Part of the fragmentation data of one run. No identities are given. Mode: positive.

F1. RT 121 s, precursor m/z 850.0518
808.0060 999
809.0110 148
676.9921 129
675.9757 113
567.4891 78
452.9027 76
477.7942 67
649.7562 65
766.7070 65
810.0286 65
687.7717 62
560.6448 60
140.0135 58
635.5908 58
426.9029 55
563.8428 55
164.9494 53
342.0089 53
587.9545 53
245.9303 51
636.1786 51
720.9426 51

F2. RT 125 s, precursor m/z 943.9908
944.0016 999
204.0835 134
512.3766 123
434.3938 112
773.6270 112
583.7833 108
800.7125 104
821.9922 104
319.1896 93
606.0513 93
694.6697 93
759.9522 89
777.4622 86
572.8478 82
355.3671 78
754.6968 78
607.5090 75
341.8862 71
548.9479 71
353.2006 67
385.7951 67
902.0175 67

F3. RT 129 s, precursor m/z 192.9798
135.0404 999
150.9346 568
182.0368 505
164.9796 431
168.9468 347
191.1153 326
170.9735 294
183.9511 273
135.0782 252
170.9419 252
188.0026 252
107.0477 242
130.9779 242
170.0136 231
134.9757 200
144.9596 168
171.0376 116

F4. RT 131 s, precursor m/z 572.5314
526.5090 999
247.9274 145
365.1071 130
507.0829 123
386.9356 120
413.6964 120
531.9758 117
149.0115 114
368.4331 107
543.5044 98
282.9774 95
265.0025 92
506.1387 92
507.7216 92
250.9108 89
466.8475 89
536.9965 89
393.9879 85
457.9629 85
532.9948 85
164.9404 82
264.9545 82

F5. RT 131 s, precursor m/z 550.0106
526.9962 999
526.5040 653
115.9578 565
527.5044 543
527.9991 210
321.9300 206
538.5056 202
453.9408 188
535.4977 180
541.0291 175
133.9660 171
233.9706 171
525.6743 153
229.9280 149
419.1107 149
439.1765 149
312.2141 145
526.5879 145
428.4329 136
319.9295 118
193.0751 114
537.5103 114

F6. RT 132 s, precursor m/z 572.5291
526.5074 999
565.9482 174
527.9785 139
543.7681 139
188.0018 135
403.8717 128
337.1945 124
428.1868 124
458.9273 124
237.9762 112
167.0256 105
342.9326 105
527.4920 101
355.9891 97
525.0057 97
527.0098 97
531.4897 97
368.6815 93
387.8713 93
395.4879 93
409.1438 93
450.5190 93

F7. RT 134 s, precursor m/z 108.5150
96.0061 999
87.0014 814
99.0101 471
105.0290 457
79.0172 257

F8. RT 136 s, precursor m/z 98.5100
87.0018 999
96.0069 364
89.0046 196
88.0053 135

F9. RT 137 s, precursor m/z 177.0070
131.0054 999
119.0466 979
177.0032 958
145.0490 816
155.9832 754
149.0168 734
121.0300 632
158.9718 469
152.9352 428
158.9969 428
143.9966 367
139.0361 347
116.9808 265

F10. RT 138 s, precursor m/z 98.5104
87.0016 999
96.0078 977
77.9950 326
86.0025 271
97.0087 239

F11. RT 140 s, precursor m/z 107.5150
104.5258 999
75.0117 158
105.5413 138
84.0127 129
89.5050 109
93.5211 101

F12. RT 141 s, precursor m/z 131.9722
86.0937 999
113.9596 133
131.9737 97
90.9375 91
120.0260 84
128.9463 65
111.0193 45

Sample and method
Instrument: maXis
Run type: blank
Project: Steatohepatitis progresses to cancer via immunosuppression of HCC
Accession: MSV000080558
